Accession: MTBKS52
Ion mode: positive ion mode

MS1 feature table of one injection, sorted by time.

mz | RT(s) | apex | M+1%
556.159 | 384 | 3.6e1 | -
806.191 | 384 | 2.6e1 | -
182.982 | 384 | 1.4e1 | -
145.932 | 384 | 1.1e1 | -
826.315 | 384 | 9.1e0 | -
109.028 | 384 | 5.6e0 | -
113.017 | 385 | 6.1e0 | -
100.509 | 385 | 1.5e1 | -
139.989 | 385 | 1.3e1 | -
154.996 | 386 | 1.9e1 | -
281.229 | 386 | 1.1e1 | -
114.976 | 386 | 1.2e1 | -
236.942 | 387 | 4.1e0 | -
112.522 | 388 | 3.0e0 | -
184.990 | 388 | 1.1e1 | -
100.011 | 388 | 8.1e0 | -
102.024 | 389 | 7.1e0 | -
115.963 | 389 | 1.3e1 | -
112.963 | 389 | 1.2e1 | -
141.003 | 389 | 5.1e0 | -
201.002 | 389 | 4.1e0 | -
138.977 | 390 | 3.0e0 | -
159.968 | 390 | 1.3e1 | -
113.019 | 390 | 7.1e0 | -
113.014 | 391 | 4.1e0 | -
101.062 | 392 | 5.1e0 | -
780.249 | 393 | 3.0e0 | -
111.517 | 394 | 8.1e0 | -
169.982 | 395 | 1.6e1 | -
1522.357 | 395 | 3.0e0 | -
100.512 | 395 | 1.4e1 | -
187.962 | 395 | 5.1e0 | -
465.819 | 395 | 2.0e0 | -
154.997 | 396 | 1.7e1 | -
549.321 | 396 | 1.7e1 | -
112.017 | 396 | 2.9e1 | 14
111.984 | 396 | 2.3e1 | -
101.512 | 398 | 5.1e0 | -
112.960 | 398 | 1.6e1 | -
550.322 | 398 | 8.1e0 | -
241.884 | 399 | 8.1e0 | -
102.508 | 399 | 3.0e0 | -
100.509 | 400 | 1.1e1 | -
142.969 | 400 | 6.1e0 | -
100.015 | 400 | 5.1e0 | -
303.884 | 401 | 5.1e0 | -
144.983 | 401 | 5.1e0 | -
143.966 | 401 | 8.1e0 | -
112.519 | 401 | 5.1e0 | -
101.074 | 401 | 4.1e0 | -
124.959 | 401 | 3.0e0 | -
169.984 | 402 | 2.0e1 | -
114.974 | 403 | 1.5e1 | -
100.512 | 403 | 1.3e1 | -
785.122 | 404 | 2.0e0 | -
115.967 | 404 | 1.8e1 | -
171.996 | 405 | 1.6e1 | -
145.926 | 405 | 1.0e1 | -
241.885 | 406 | 1.0e1 | -
110.018 | 407 | 2.4e1 | -
286.888 | 407 | 3.0e0 | -
100.507 | 407 | 1.5e1 | -
803.238 | 407 | 8.1e0 | -
126.954 | 407 | 7.6e0 | -
139.026 | 407 | 4.1e0 | -
262.872 | 407 | 3.0e0 | -
100.014 | 408 | 5.1e0 | -
243.883 | 408 | 3.0e0 | -
102.035 | 408 | 6.1e0 | -
143.965 | 409 | 1.2e1 | -
126.964 | 409 | 5.1e0 | -
110.021 | 410 | 2.2e1 | -
171.994 | 410 | 1.5e1 | -
184.988 | 410 | 1.0e1 | -
102.097 | 410 | 7.1e0 | -
112.958 | 410 | 1.4e1 | -
117.942 | 411 | 7.1e0 | -
153.990 | 411 | 4.1e0 | -
153.009 | 411 | 2.0e0 | -
112.520 | 412 | 5.1e0 | -
182.191 | 412 | 3.0e0 | -
115.968 | 412 | 1.4e1 | -
101.508 | 412 | 3.0e0 | -
131.969 | 413 | 5.1e0 | -
113.015 | 414 | 8.1e0 | -
110.520 | 414 | 5.0e0 | -
140.969 | 414 | 4.1e0 | -
144.980 | 414 | 4.1e0 | -
113.022 | 416 | 6.1e0 | -
112.019 | 416 | 3.2e1 | -
303.891 | 416 | 9.1e0 | -
102.511 | 416 | 2.0e0 | -
169.978 | 417 | 1.5e1 | -
145.928 | 417 | 1.4e1 | -
100.508 | 417 | 1.6e1 | -
100.013 | 417 | 7.1e0 | -
154.995 | 418 | 1.9e1 | -
599.313 | 418 | 3.3e1 | -
356.103 | 419 | 3.0e0 | -
111.985 | 419 | 1.8e1 | -
497.150 | 420 | 1.5e1 | -
130.014 | 420 | 6.1e0 | -
163.116 | 420 | 3.0e0 | -
156.968 | 421 | 1.5e1 | -
158.003 | 421 | 1.7e1 | -
112.958 | 421 | 1.6e1 | -
557.184 | 421 | 1.4e1 | -
143.959 | 421 | 1.1e1 | -
112.517 | 421 | 5.3e0 | -
557.175 | 422 | 8.5e0 | -
333.095 | 423 | 1.3e1 | -
111.981 | 423 | 1.8e1 | -
129.957 | 423 | 5.1e0 | -
601.318 | 424 | 1.0e1 | -
116.973 | 424 | 2.0e0 | -
111.520 | 424 | 9.8e0 | -
236.955 | 424 | 6.1e0 | -
110.020 | 425 | 2.0e1 | -
111.524 | 426 | 8.1e0 | -
102.128 | 426 | 4.1e0 | -
117.969 | 427 | 4.1e0 | -
374.296 | 427 | 3.3e1 | -
257.195 | 428 | 3.2e1 | -
159.118 | 428 | 2.6e1 | -
367.188 | 428 | 1.8e1 | -
716.394 | 428 | 1.6e1 | -
150.135 | 428 | 8.1e0 | -
374.289 | 428 | 3.1e1 | -
311.228 | 428 | 1.3e1 | -
107.088 | 428 | 7.1e0 | -
360.281 | 429 | 3.1e1 | -
603.433 | 429 | 1.3e1 | -
213.153 | 429 | 2.1e1 | -
267.072 | 429 | 2.0e1 | -
223.134 | 429 | 6.1e0 | -
112.522 | 429 | 4.4e0 | -
149.090 | 430 | 7.1e0 | -
713.387 | 431 | 2.5e1 | -
115.967 | 431 | 1.8e1 | -
135.123 | 431 | 1.2e1 | -
236.177 | 431 | 6.2e0 | -
497.145 | 431 | 1.4e1 | -
102.096 | 431 | 6.1e0 | -
391.146 | 431 | 5.1e0 | -
387.165 | 432 | 9.1e0 | -
114.972 | 432 | 8.1e0 | -
661.289 | 432 | 1.6e1 | -
154.993 | 432 | 1.3e1 | -
111.520 | 432 | 1.3e1 | -
159.123 | 433 | 1.3e1 | -
130.017 | 433 | 6.1e0 | -
156.996 | 433 | 4.8e0 | -
141.960 | 433 | 3.5e1 | -
171.995 | 433 | 1.1e1 | -
117.938 | 433 | 9.1e0 | -
258.891 | 434 | 1.5e1 | -
114.967 | 434 | 1.4e1 | -
159.963 | 434 | 1.1e1 | -
142.966 | 435 | 1.3e1 | -
111.986 | 435 | 2.1e1 | -
144.987 | 435 | 6.5e0 | -
146.993 | 435 | 3.0e0 | -
149.028 | 436 | 6.1e0 | -
528.165 | 436 | 2.2e1 | -
171.157 | 436 | 5.1e0 | -
165.979 | 436 | 4.1e0 | -
141.014 | 437 | 3.0e0 | -
113.014 | 437 | 5.1e0 | -
115.969 | 438 | 1.8e1 | -
529.174 | 438 | 4.1e0 | -
117.961 | 439 | 8.0e0 | -
259.908 | 439 | 2.0e0 | -
130.011 | 439 | 7.1e0 | -
149.027 | 439 | 3.0e0 | -
111.524 | 440 | 1.9e1 | -
208.941 | 441 | 5.1e0 | -
101.506 | 441 | 4.1e0 | -
113.014 | 441 | 4.1e0 | -
159.968 | 441 | 1.3e1 | -
139.989 | 441 | 1.2e1 | -
111.521 | 442 | 1.4e1 | -
154.995 | 442 | 2.1e1 | -
115.964 | 442 | 1.4e1 | -
101.014 | 442 | 3.0e0 | -
111.984 | 443 | 1.9e1 | -
258.886 | 443 | 9.1e0 | -
100.509 | 444 | 1.5e1 | -
124.961 | 444 | 6.1e0 | -
142.960 | 444 | 4.2e0 | -
102.139 | 445 | 3.0e0 | -
114.975 | 445 | 1.2e1 | -
156.976 | 445 | 9.1e0 | -
158.005 | 446 | 2.4e1 | -
111.988 | 446 | 2.2e1 | -
199.996 | 446 | 7.2e0 | -
141.001 | 446 | 6.1e0 | -
143.964 | 447 | 1.3e1 | -
156.966 | 448 | 1.1e1 | -
130.013 | 448 | 7.1e0 | -
184.982 | 449 | 1.2e1 | -
153.989 | 449 | 5.5e0 | -
129.955 | 450 | 5.1e0 | -
147.974 | 450 | 5.1e0 | -
121.110 | 450 | 3.0e0 | -
114.971 | 451 | 1.9e1 | -
238.063 | 451 | 1.2e1 | -
112.520 | 451 | 7.1e0 | -
147.117 | 452 | 1.4e1 | -
139.996 | 452 | 1.1e1 | -
114.017 | 452 | 4.1e0 | -
425.178 | 452 | 6.1e0 | -
182.982 | 453 | 1.9e1 | -
172.000 | 453 | 1.2e1 | -
125.098 | 453 | 8.1e0 | -
102.092 | 453 | 5.1e0 | -
376.308 | 453 | 3.0e1 | -
612.309 | 453 | 2.2e1 | -
171.112 | 453 | 1.4e1 | -
362.297 | 454 | 3.2e1 | 28
135.119 | 454 | 2.1e1 | -
369.205 | 454 | 1.4e1 | -
100.508 | 454 | 1.3e1 | -
195.590 | 454 | 1.0e1 | -
150.134 | 454 | 8.1e0 | -
389.173 | 454 | 2.4e1 | -
143.966 | 454 | 1.1e1 | -
880.299 | 454 | 8.1e0 | -
139.991 | 455 | 1.1e1 | -
596.291 | 455 | 1.0e1 | -
393.168 | 455 | 6.1e0 | -
490.360 | 455 | 4.9e0 | -
323.080 | 456 | 1.4e1 | -
107.089 | 456 | 8.9e0 | -
301.264 | 456 | 4.1e0 | -
241.889 | 457 | 1.8e1 | -
111.521 | 457 | 8.1e0 | -
112.525 | 457 | 5.1e0 | -
603.315 | 458 | 6.1e0 | -
187.972 | 458 | 5.1e0 | -
149.141 | 460 | 3.2e1 | -
119.089 | 460 | 1.9e1 | -
277.097 | 460 | 1.3e1 | -
121.100 | 460 | 1.0e1 | -
100.007 | 460 | 4.1e0 | -
180.151 | 460 | 3.8e1 | -
141.003 | 460 | 7.1e0 | -
158.009 | 461 | 1.5e1 | -
137.089 | 461 | 5.5e0 | -
137.134 | 462 | 1.8e1 | -
268.080 | 462 | 1.8e1 | -
102.095 | 463 | 7.1e0 | -
117.933 | 463 | 4.1e0 | -
139.994 | 463 | 1.2e1 | -
309.111 | 463 | 1.0e1 | -
101.066 | 463 | 5.7e0 | -
100.510 | 464 | 1.3e1 | -
159.967 | 464 | 1.1e1 | -
115.968 | 465 | 1.8e1 | -
112.957 | 465 | 1.0e1 | -
138.981 | 465 | 5.1e0 | -
171.998 | 465 | 1.2e1 | -
109.027 | 465 | 3.0e0 | -
111.525 | 466 | 1.0e1 | -
280.101 | 466 | 9.9e0 | -
112.518 | 466 | 8.8e0 | -
113.013 | 466 | 8.1e0 | -
199.996 | 466 | 6.1e0 | -
182.958 | 466 | 6.1e0 | -
111.521 | 467 | 1.4e1 | -
112.018 | 468 | 3.6e1 | -
149.955 | 468 | 4.1e0 | -
304.902 | 468 | 4.1e0 | -
124.968 | 469 | 2.0e0 | -
110.021 | 469 | 2.3e1 | -
184.987 | 470 | 1.2e1 | -
113.021 | 470 | 8.1e0 | -
100.014 | 470 | 5.1e0 | -
156.998 | 470 | 7.2e0 | -
117.956 | 470 | 6.8e0 | -
110.521 | 470 | 5.1e0 | -
127.972 | 470 | 4.1e0 | -
115.962 | 471 | 1.5e1 | -
158.012 | 471 | 1.2e1 | -
101.076 | 471 | 4.9e0 | -
154.992 | 471 | 1.9e1 | -
137.973 | 471 | 5.1e0 | -
102.096 | 471 | 5.1e0 | -
208.944 | 471 | 4.1e0 | -
145.935 | 472 | 1.2e1 | -
275.215 | 472 | 6.1e0 | -
602.359 | 472 | 1.7e1 | -
256.924 | 472 | 4.1e0 | -
169.983 | 473 | 1.7e1 | -
621.272 | 473 | 3.0e0 | -
301.254 | 473 | 3.5e1 | -
283.252 | 473 | 1.8e1 | -
158.005 | 473 | 1.6e1 | -
112.518 | 473 | 1.1e1 | -
531.310 | 474 | 3.2e1 | -
607.314 | 474 | 1.8e1 | -
169.978 | 474 | 1.6e1 | -
569.329 | 474 | 4.1e0 | -
319.269 | 474 | 3.0e0 | -
112.961 | 475 | 1.5e1 | -
679.279 | 475 | 7.1e0 | -
223.988 | 475 | 5.1e0 | -
159.970 | 475 | 1.8e1 | -
304.900 | 475 | 4.1e0 | -
101.053 | 475 | 3.0e0 | -
550.315 | 476 | 3.7e1 | -
636.229 | 476 | 1.2e1 | -
302.258 | 476 | 1.1e1 | -
620.235 | 476 | 4.1e0 | -
138.978 | 476 | 4.1e0 | -
139.990 | 477 | 1.7e1 | -
116.972 | 477 | 4.8e0 | -
111.984 | 477 | 2.4e1 | -
110.020 | 478 | 2.8e1 | -
302.264 | 478 | 9.1e0 | -
576.178 | 478 | 3.0e0 | -
139.031 | 478 | 3.0e0 | -
683.288 | 479 | 5.1e0 | -
153.019 | 479 | 3.0e0 | -
113.020 | 479 | 9.1e0 | -
101.078 | 479 | 5.1e0 | -
304.890 | 479 | 3.0e0 | -
258.231 | 480 | 5.1e0 | -
550.302 | 480 | 2.2e1 | -
171.996 | 480 | 1.5e1 | -
100.955 | 480 | 5.1e0 | -
243.873 | 480 | 3.0e0 | -
145.930 | 481 | 9.1e0 | -
607.286 | 481 | 7.8e0 | -
551.315 | 482 | 5.1e0 | -
143.959 | 483 | 1.1e1 | -
112.965 | 484 | 1.3e1 | -
262.881 | 484 | 5.1e0 | -
114.973 | 485 | 8.4e0 | -
111.987 | 485 | 2.6e1 | -
169.977 | 485 | 2.4e1 | -
102.012 | 485 | 9.7e0 | -
112.521 | 485 | 8.1e0 | -
156.969 | 486 | 1.4e1 | -
149.023 | 486 | 1.1e1 | -
117.932 | 486 | 6.1e0 | -
241.887 | 486 | 1.7e1 | -
112.517 | 486 | 8.0e0 | -
102.029 | 487 | 9.1e0 | -
169.982 | 487 | 2.0e1 | -
137.982 | 487 | 1.1e1 | -
201.012 | 487 | 7.7e0 | -
113.017 | 487 | 5.1e0 | -
303.888 | 488 | 6.1e0 | -
195.998 | 488 | 3.0e0 | -
101.075 | 488 | 9.0e0 | -
101.505 | 489 | 4.1e0 | -
127.969 | 489 | 4.1e0 | -
125.968 | 489 | 3.8e0 | -
282.916 | 489 | 4.1e0 | -
143.039 | 490 | 4.1e0 | -
158.006 | 490 | 2.0e1 | -
112.962 | 490 | 1.7e1 | -
184.984 | 490 | 1.4e1 | -
171.994 | 491 | 1.4e1 | -
115.967 | 491 | 1.4e1 | -
130.009 | 491 | 7.4e0 | -
176.967 | 491 | 4.1e0 | -
114.973 | 492 | 9.1e0 | -
140.994 | 492 | 9.0e0 | -
111.984 | 492 | 2.3e1 | -
111.987 | 494 | 1.6e1 | -
139.021 | 494 | 4.1e0 | -
176.979 | 494 | 4.1e0 | -
101.966 | 494 | 3.0e0 | -
109.109 | 494 | 3.0e0 | -
159.971 | 495 | 1.3e1 | -
113.014 | 496 | 6.1e0 | -
124.960 | 496 | 3.0e0 | -
101.074 | 497 | 7.1e0 | -
154.998 | 497 | 2.0e1 | -
172.000 | 497 | 1.3e1 | -
112.957 | 497 | 1.2e1 | -
213.902 | 498 | 5.1e0 | -
165.981 | 499 | 6.1e0 | -
137.986 | 500 | 8.1e0 | -
366.151 | 500 | 7.1e0 | -
140.946 | 500 | 3.4e0 | -
158.867 | 500 | 3.0e0 | -
115.970 | 500 | 2.1e1 | -
130.009 | 500 | 1.0e1 | -
159.966 | 501 | 1.2e1 | -
156.969 | 502 | 1.7e1 | -
158.006 | 502 | 1.7e1 | -
112.518 | 502 | 9.1e0 | -
100.509 | 503 | 2.3e1 | -
131.971 | 503 | 6.1e0 | -
113.019 | 503 | 1.0e1 | -
142.989 | 503 | 6.9e0 | -
637.232 | 503 | 4.1e0 | -
102.010 | 504 | 9.7e0 | -
